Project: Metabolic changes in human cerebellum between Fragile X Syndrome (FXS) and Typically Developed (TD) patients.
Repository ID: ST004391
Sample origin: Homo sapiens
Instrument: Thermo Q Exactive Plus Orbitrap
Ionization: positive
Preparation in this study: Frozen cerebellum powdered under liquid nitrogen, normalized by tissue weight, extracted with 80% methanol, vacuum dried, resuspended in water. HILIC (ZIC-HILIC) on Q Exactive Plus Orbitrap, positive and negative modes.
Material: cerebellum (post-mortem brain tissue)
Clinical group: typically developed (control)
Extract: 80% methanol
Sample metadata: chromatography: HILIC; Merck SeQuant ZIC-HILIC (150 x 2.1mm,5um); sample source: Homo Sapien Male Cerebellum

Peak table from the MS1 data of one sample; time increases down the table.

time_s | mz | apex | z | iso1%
88 | 522.597 | 2.3e4 | - | -
88 | 430.281 | 2.2e4 | - | -
88 | 667.642 | 2.1e4 | - | -
88 | 283.165 | 2.1e4 | - | -
88 | 209.165 | 1.6e4 | - | -
90 | 176.092 | 2.4e4 | - | -
90 | 143.118 | 2.3e4 | - | -
90 | 152.071 | 2.1e4 | - | -
90 | 174.112 | 2.0e4 | - | -
90 | 168.102 | 1.9e4 | - | -
90 | 114.055 | 1.8e4 | - | -
90 | 198.149 | 1.7e4 | - | -
91 | 117.960 | 2.5e4 | - | -
91 | 84.064 | 2.3e4 | - | -
91 | 328.295 | 2.1e4 | - | -
91 | 133.101 | 2.0e4 | - | -
91 | 87.045 | 1.8e4 | - | -
93 | 82.066 | 2.4e4 | - | -
93 | 850.784 | 2.4e4 | - | -
93 | 262.144 | 2.0e4 | - | -
93 | 258.206 | 1.6e4 | - | -
94 | 124.087 | 4.9e4 | - | -
94 | 212.164 | 2.2e4 | - | -
94 | 388.254 | 2.2e4 | - | -
94 | 107.061 | 1.8e4 | - | -
94 | 197.154 | 1.7e4 | - | -
95 | 168.123 | 2.7e4 | - | -
95 | 208.133 | 2.6e4 | - | -
95 | 200.128 | 2.3e4 | - | -
95 | 193.122 | 2.2e4 | - | -
95 | 119.126 | 2.2e4 | - | -
95 | 174.149 | 1.8e4 | - | -
97 | 158.081 | 3.0e4 | - | -
97 | 392.287 | 2.3e4 | - | -
97 | 164.107 | 2.1e4 | - | -
97 | 300.195 | 1.8e4 | - | -
98 | 113.112 | 3.3e4 | - | -
98 | 156.077 | 2.7e4 | - | -
98 | 122.086 | 2.5e4 | - | -
98 | 258.170 | 2.2e4 | - | -
98 | 296.045 | 2.1e4 | - | -
98 | 180.138 | 2.0e4 | - | -
100 | 199.217 | 5.7e4 | - | -
100 | 214.180 | 3.2e4 | - | -
100 | 272.258 | 2.9e4 | - | -
100 | 339.312 | 2.7e4 | - | -
100 | 188.107 | 2.2e4 | - | -
101 | 116.962 | 2.9e4 | - | -
101 | 123.079 | 2.0e4 | - | -
101 | 165.102 | 1.7e4 | - | -
103 | 114.055 | 2.1e4 | - | -
103 | 166.098 | 1.7e4 | - | -
104 | 139.087 | 2.7e4 | - | -
104 | 308.279 | 2.6e4 | - | -
106 | 825.772 | 3.2e4 | - | -
106 | 115.954 | 3.0e4 | - | -
106 | 430.280 | 3.0e4 | - | -
106 | 810.752 | 2.4e4 | - | -
106 | 209.154 | 1.9e4 | - | -
106 | 157.994 | 1.8e4 | - | -
106 | 422.384 | 1.7e4 | - | -
107 | 124.087 | 5.4e4 | - | -
107 | 216.123 | 3.3e4 | - | -
107 | 225.123 | 2.1e4 | - | -
107 | 822.752 | 2.1e4 | - | -
109 | 212.106 | 4.8e4 | - | -
110 | 826.675 | 5.5e4 | 1 | 59
110 | 890.637 | 5.0e4 | - | -
110 | 89.073 | 3.1e4 | - | -
110 | 906.633 | 3.1e4 | - | -
110 | 241.180 | 3.1e4 | - | -
112 | 504.323 | 7.3e4 | - | -
112 | 520.355 | 5.6e4 | - | -
112 | 810.680 | 5.3e4 | 1 | 77
112 | 599.503 | 4.3e4 | - | -
112 | 350.206 | 4.3e4 | - | -
112 | 828.689 | 4.2e4 | - | -
112 | 334.479 | 4.2e4 | - | -
112 | 902.575 | 3.9e4 | - | -
112 | 808.665 | 3.7e4 | 1 | 74
112 | 134.081 | 3.6e4 | - | -
112 | 932.621 | 3.6e4 | - | -
112 | 372.257 | 2.7e4 | - | -
112 | 431.330 | 2.6e4 | - | -
112 | 364.342 | 2.4e4 | - | -
112 | 927.266 | 2.3e4 | - | -
113 | 904.590 | 2.0e5 | 1 | 55
113 | 762.527 | 9.1e4 | 1 | 51
113 | 372.293 | 8.6e4 | - | -
113 | 812.542 | 7.4e4 | 1 | 48
113 | 924.269 | 6.7e4 | 1 | 79
113 | 814.558 | 5.9e4 | - | -
113 | 840.573 | 5.8e4 | - | -
113 | 403.299 | 5.3e4 | - | -
113 | 290.189 | 5.3e4 | - | -
113 | 357.278 | 4.5e4 | - | -
113 | 887.564 | 4.3e4 | - | -
113 | 876.558 | 4.3e4 | - | -
113 | 434.780 | 4.2e4 | - | -
113 | 816.572 | 3.9e4 | - | -
113 | 625.519 | 3.6e4 | - | -
113 | 582.206 | 3.3e4 | - | -
113 | 212.081 | 2.8e4 | - | -
113 | 87.839 | 2.7e4 | - | -
114 | 463.130 | 1.7e5 | 1 | 40
114 | 850.250 | 1.3e5 | 1 | 78
114 | 480.157 | 1.2e5 | 1 | 48
114 | 577.518 | 8.9e4 | 1 | 53
114 | 854.575 | 5.9e4 | - | -
114 | 446.120 | 5.3e4 | - | -
114 | 508.189 | 4.7e4 | - | -
114 | 685.203 | 4.6e4 | - | -
114 | 78.723 | 4.2e4 | - | -
114 | 605.550 | 4.1e4 | - | -
114 | 344.261 | 3.9e4 | - | -
114 | 355.070 | 3.4e4 | - | -
114 | 826.538 | 3.2e4 | - | -
116 | 223.063 | 1.7e5 | - | -
116 | 297.082 | 1.5e5 | - | -
116 | 445.120 | 1.1e5 | - | -
116 | 610.184 | 1.0e5 | 1 | 38
116 | 190.071 | 6.4e4 | - | -
116 | 149.045 | 4.6e4 | - | -
116 | 97.040 | 2.3e4 | - | -
117 | 389.111 | 1.7e5 | 1 | 25
117 | 536.165 | 8.5e4 | 1 | 42
117 | 314.269 | 7.3e4 | - | -
117 | 806.570 | 6.6e4 | - | -
117 | 300.199 | 6.3e4 | 2 | 44
117 | 566.550 | 5.1e4 | - | -
117 | 686.201 | 4.7e4 | - | -
117 | 818.588 | 3.3e4 | - | -
117 | 768.554 | 3.3e4 | - | -
117 | 728.602 | 3.1e4 | - | -
117 | 137.025 | 2.6e4 | - | -
119 | 293.191 | 1.5e5 | 2 | 32
119 | 416.228 | 8.8e4 | - | -
119 | 430.243 | 7.3e4 | - | -
119 | 684.202 | 5.8e4 | - | -
119 | 342.300 | 5.8e4 | - | -
119 | 304.175 | 5.7e4 | - | -
119 | 732.553 | 5.0e4 | - | -
119 | 295.227 | 4.3e4 | - | -
119 | 338.341 | 4.3e4 | - | -
119 | 759.221 | 3.5e4 | - | -
119 | 758.568 | 3.4e4 | - | -
119 | 142.142 | 3.0e4 | - | -
119 | 356.279 | 2.9e4 | - | -
120 | 119.086 | 1.6e5 | - | -
120 | 460.269 | 1.1e5 | - | -
120 | 500.379 | 9.7e4 | - | -
120 | 113.060 | 7.4e4 | - | -
120 | 782.569 | 6.5e4 | 1 | 53
120 | 406.295 | 6.1e4 | - | -
120 | 382.295 | 5.6e4 | - | -
120 | 269.211 | 5.4e4 | - | -
120 | 432.238 | 5.3e4 | - | -
120 | 647.458 | 5.2e4 | - | -
120 | 343.199 | 4.9e4 | - | -
120 | 788.616 | 4.6e4 | - | -
120 | 297.242 | 4.3e4 | - | -
120 | 786.600 | 4.1e4 | - | -
120 | 558.421 | 3.4e4 | - | -
120 | 223.096 | 3.3e4 | - | -
120 | 81.070 | 2.1e4 | - | -
122 | 246.152 | 1.1e5 | - | -
122 | 422.290 | 7.5e4 | - | -
122 | 415.211 | 7.3e4 | - | -
122 | 369.351 | 3.1e4 | - | -
122 | 272.258 | 3.1e4 | - | -
122 | 760.219 | 2.9e4 | - | -
123 | 243.183 | 1.9e5 | 2 | 29
123 | 734.569 | 1.6e5 | 1 | 58
123 | 442.337 | 1.6e5 | - | -
123 | 398.290 | 1.1e5 | 1 | 21
123 | 570.282 | 9.2e4 | - | -
123 | 530.391 | 7.7e4 | - | -
123 | 703.574 | 6.2e4 | - | -
123 | 177.055 | 5.8e4 | - | -
123 | 123.080 | 5.2e4 | - | -
123 | 367.269 | 4.8e4 | - | -
123 | 302.196 | 3.0e4 | - | -
123 | 150.027 | 3.0e4 | - | -
123 | 193.122 | 2.8e4 | - | -
123 | 122.071 | 2.7e4 | - | -
123 | 556.442 | 2.5e4 | - | -
123 | 117.960 | 2.4e4 | - | -
123 | 258.243 | 2.2e4 | - | -
125 | 316.212 | 2.1e5 | 1 | 14
125 | 731.606 | 2.0e5 | 1 | 42
125 | 384.295 | 9.3e4 | - | -
125 | 524.298 | 8.3e4 | - | -
125 | 438.284 | 7.9e4 | - | -
125 | 155.047 | 6.1e4 | - | -
125 | 258.116 | 5.7e4 | - | -
125 | 98.985 | 5.5e4 | - | -
125 | 124.087 | 4.7e4 | - | -
125 | 485.333 | 4.7e4 | - | -
125 | 239.128 | 4.5e4 | - | -
125 | 324.238 | 4.5e4 | - | -
125 | 212.118 | 3.7e4 | - | -
125 | 195.138 | 3.4e4 | - | -
125 | 123.117 | 2.8e4 | - | -
125 | 909.865 | 2.6e4 | - | -
125 | 150.113 | 2.2e4 | - | -
126 | 228.196 | 1.3e5 | - | -
126 | 172.169 | 1.2e5 | - | -
126 | 272.185 | 9.6e4 | - | -
126 | 326.253 | 6.6e4 | - | -
126 | 163.075 | 6.6e4 | - | -
126 | 466.329 | 5.9e4 | - | -
126 | 174.131 | 5.8e4 | - | -
126 | 601.334 | 5.3e4 | - | -
126 | 95.086 | 4.1e4 | - | -
126 | 424.305 | 3.7e4 | - | -
126 | 404.207 | 3.2e4 | - | -
126 | 211.169 | 2.9e4 | - | -
126 | 308.279 | 2.7e4 | - | -
126 | 117.066 | 2.5e4 | - | -
126 | 153.091 | 2.3e4 | - | -
128 | 309.227 | 2.1e5 | - | -
128 | 300.217 | 2.0e5 | - | -
128 | 331.205 | 1.6e5 | 1 | 30
128 | 255.159 | 9.8e4 | - | -
128 | 414.285 | 9.3e4 | - | -
128 | 583.324 | 8.7e4 | - | -
128 | 563.228 | 8.3e4 | - | -
128 | 400.305 | 7.0e4 | - | -
128 | 440.300 | 3.8e4 | - | -
128 | 480.308 | 3.1e4 | - | -
128 | 253.180 | 2.7e4 | - | -
128 | 438.298 | 2.4e4 | - | -
128 | 139.112 | 2.4e4 | - | -
128 | 242.175 | 2.4e4 | - | -
128 | 328.296 | 2.1e4 | - | -
129 | 272.131 | 7.4e4 | - | -
129 | 214.180 | 5.9e4 | - | -
129 | 123.081 | 5.7e4 | - | -
129 | 454.279 | 4.9e4 | - | -
129 | 141.091 | 3.2e4 | - | -
129 | 113.104 | 3.1e4 | - | -
129 | 181.122 | 3.1e4 | - | -
129 | 881.834 | 3.1e4 | - | -
129 | 156.102 | 2.6e4 | - | -
129 | 832.239 | 2.5e4 | - | -
129 | 426.270 | 2.4e4 | - | -
129 | 96.064 | 2.3e4 | - | -
129 | 156.077 | 2.1e4 | - | -
131 | 454.293 | 7.0e4 | - | -
131 | 522.355 | 6.2e4 | - | -
131 | 430.280 | 4.6e4 | - | -
131 | 137.046 | 3.0e4 | - | -
131 | 325.221 | 2.8e4 | - | -
131 | 151.087 | 2.0e4 | - | -
132 | 524.371 | 1.2e5 | 1 | 30
132 | 416.300 | 8.1e4 | - | -
132 | 386.274 | 5.7e4 | - | -
132 | 185.201 | 5.4e4 | - | -
132 | 342.248 | 5.1e4 | - | -
132 | 317.189 | 4.1e4 | - | -
132 | 128.954 | 4.0e4 | - | -
132 | 200.165 | 3.6e4 | - | -
132 | 115.095 | 2.5e4 | - | -
132 | 290.196 | 2.2e4 | - | -
132 | 133.101 | 2.2e4 | - | -
132 | 115.076 | 2.1e4 | - | -
134 | 352.233 | 1.1e5 | - | -
134 | 372.258 | 7.3e4 | - | -
134 | 216.196 | 6.5e4 | - | -
134 | 281.196 | 6.4e4 | - | -
134 | 219.174 | 5.7e4 | - | -
134 | 97.065 | 3.6e4 | - | -
134 | 132.011 | 3.3e4 | - | -
134 | 470.274 | 3.1e4 | - | -
134 | 306.191 | 3.0e4 | - | -
134 | 155.107 | 3.0e4 | - | -
134 | 113.112 | 3.0e4 | - | -
134 | 274.201 | 2.9e4 | - | -
134 | 298.222 | 2.9e4 | - | -
134 | 258.206 | 2.7e4 | - | -
134 | 195.088 | 2.7e4 | - | -
134 | 234.185 | 2.2e4 | - | -
134 | 164.107 | 2.1e4 | - | -
135 | 237.170 | 5.4e4 | - | -
135 | 360.201 | 4.6e4 | - | -
135 | 733.612 | 2.2e4 | - | -
136 | 328.233 | 8.5e4 | - | -
136 | 202.090 | 3.5e4 | - | -
136 | 190.050 | 2.6e4 | - | -
136 | 370.233 | 2.5e4 | - | -
136 | 150.091 | 2.2e4 | - | -
136 | 129.139 | 2.0e4 | - | -
136 | 300.290 | 1.8e4 | - | -
138 | 267.180 | 8.6e4 | - | -
138 | 279.137 | 6.7e4 | - | -
138 | 212.104 | 5.9e4 | - | -
138 | 358.243 | 4.6e4 | - | -
138 | 476.306 | 4.4e4 | - | -
138 | 88.079 | 4.2e4 | - | -
138 | 186.185 | 3.7e4 | - | -
138 | 119.090 | 3.2e4 | - | -
138 | 544.457 | 3.1e4 | - | -
138 | 183.102 | 2.8e4 | - | -
138 | 110.097 | 2.7e4 | - | -
138 | 171.157 | 2.6e4 | - | -
138 | 137.025 | 2.6e4 | - | -
138 | 168.102 | 2.4e4 | - | -
138 | 332.331 | 2.4e4 | - | -
139 | 432.280 | 6.8e4 | - | -
139 | 190.090 | 5.9e4 | - | -
139 | 193.144 | 5.4e4 | - | -
139 | 736.926 | 3.5e4 | 2 | 97
139 | 186.149 | 3.4e4 | - | -
139 | 206.083 | 3.1e4 | - | -
139 | 227.164 | 2.6e4 | - | -
139 | 316.175 | 2.5e4 | - | -
141 | 343.295 | 1.5e5 | 1 | 19
141 | 223.154 | 1.4e5 | - | -
141 | 388.254 | 1.2e5 | - | -
141 | 314.217 | 6.4e4 | - | -
141 | 144.927 | 4.0e4 | - | -
141 | 300.195 | 3.1e4 | - | -
141 | 669.621 | 2.6e4 | - | -
141 | 304.300 | 2.3e4 | - | -
141 | 294.227 | 2.1e4 | - | -
142 | 206.063 | 7.7e4 | - | -
142 | 134.081 | 4.3e4 | - | -
142 | 377.229 | 2.8e4 | - | -
142 | 189.122 | 2.7e4 | - | -
142 | 225.123 | 2.6e4 | - | -
142 | 136.087 | 2.5e4 | - | -
144 | 344.228 | 1.6e5 | - | -
144 | 245.186 | 8.0e4 | - | -
144 | 253.164 | 6.5e4 | - | -
144 | 271.165 | 5.2e4 | - | -
144 | 533.540 | 3.0e4 | - | -
144 | 297.242 | 2.5e4 | - | -
144 | 685.202 | 2.4e4 | - | -
144 | 697.652 | 2.0e4 | - | -
145 | 212.164 | 1.8e5 | - | -
145 | 216.069 | 1.7e5 | - | -
145 | 230.175 | 1.7e5 | - | -
145 | 283.175 | 9.5e4 | - | -
145 | 275.233 | 9.1e4 | - | -
145 | 274.110 | 4.8e4 | - | -
145 | 180.102 | 3.8e4 | - | -
145 | 221.170 | 2.9e4 | - | -
147 | 300.202 | 1.6e5 | - | -
147 | 534.312 | 1.3e5 | - | -
147 | 218.084 | 1.2e5 | - | -
147 | 184.060 | 1.1e5 | - | -
147 | 209.138 | 1.1e5 | - | -
147 | 204.069 | 1.1e5 | - | -
147 | 172.133 | 1.0e5 | - | -
147 | 215.978 | 6.0e4 | - | -
147 | 771.405 | 5.5e4 | - | -
147 | 265.155 | 4.6e4 | - | -
147 | 456.295 | 3.2e4 | - | -
147 | 432.295 | 3.0e4 | - | -
147 | 184.170 | 3.0e4 | - | -
147 | 288.180 | 2.8e4 | - | -
147 | 81.070 | 2.7e4 | - | -
147 | 154.123 | 2.4e4 | - | -
147 | 136.076 | 1.7e4 | - | -
148 | 238.107 | 1.7e5 | - | -
148 | 204.123 | 1.5e5 | - | -
148 | 256.175 | 1.0e5 | - | -
148 | 198.149 | 9.4e4 | - | -
148 | 216.159 | 8.4e4 | - | -
148 | 283.165 | 5.4e4 | - | -
148 | 651.353 | 5.2e4 | - | -
148 | 928.503 | 4.8e4 | - | -
148 | 288.217 | 4.3e4 | - | -
148 | 258.170 | 4.0e4 | - | -
148 | 138.055 | 3.7e4 | - | -
148 | 167.107 | 3.3e4 | - | -
148 | 174.149 | 3.3e4 | - | -
148 | 261.144 | 3.1e4 | - | -
148 | 166.086 | 2.9e4 | - | -
148 | 328.223 | 2.8e4 | - | -
148 | 242.175 | 2.6e4 | - | -
148 | 288.013 | 2.0e4 | - | -
150 | 243.134 | 2.0e5 | - | -
150 | 933.508 | 1.7e5 | 2 | 100
150 | 158.118 | 7.7e4 | - | -
150 | 454.155 | 7.1e4 | - | -
150 | 548.540 | 5.7e4 | - | -
150 | 204.087 | 5.6e4 | - | -
150 | 245.149 | 5.5e4 | - | -
150 | 566.550 | 5.4e4 | - | -
150 | 73.026 | 5.1e4 | - | -
150 | 143.118 | 3.5e4 | - | -
150 | 97.065 | 3.0e4 | - | -
150 | 240.142 | 3.0e4 | - | -
150 | 728.602 | 2.8e4 | - | -
150 | 227.175 | 2.7e4 | - | -
150 | 343.189 | 2.6e4 | - | -
150 | 186.076 | 2.5e4 | - | -
150 | 103.087 | 2.4e4 | - | -
150 | 144.102 | 2.1e4 | - | -
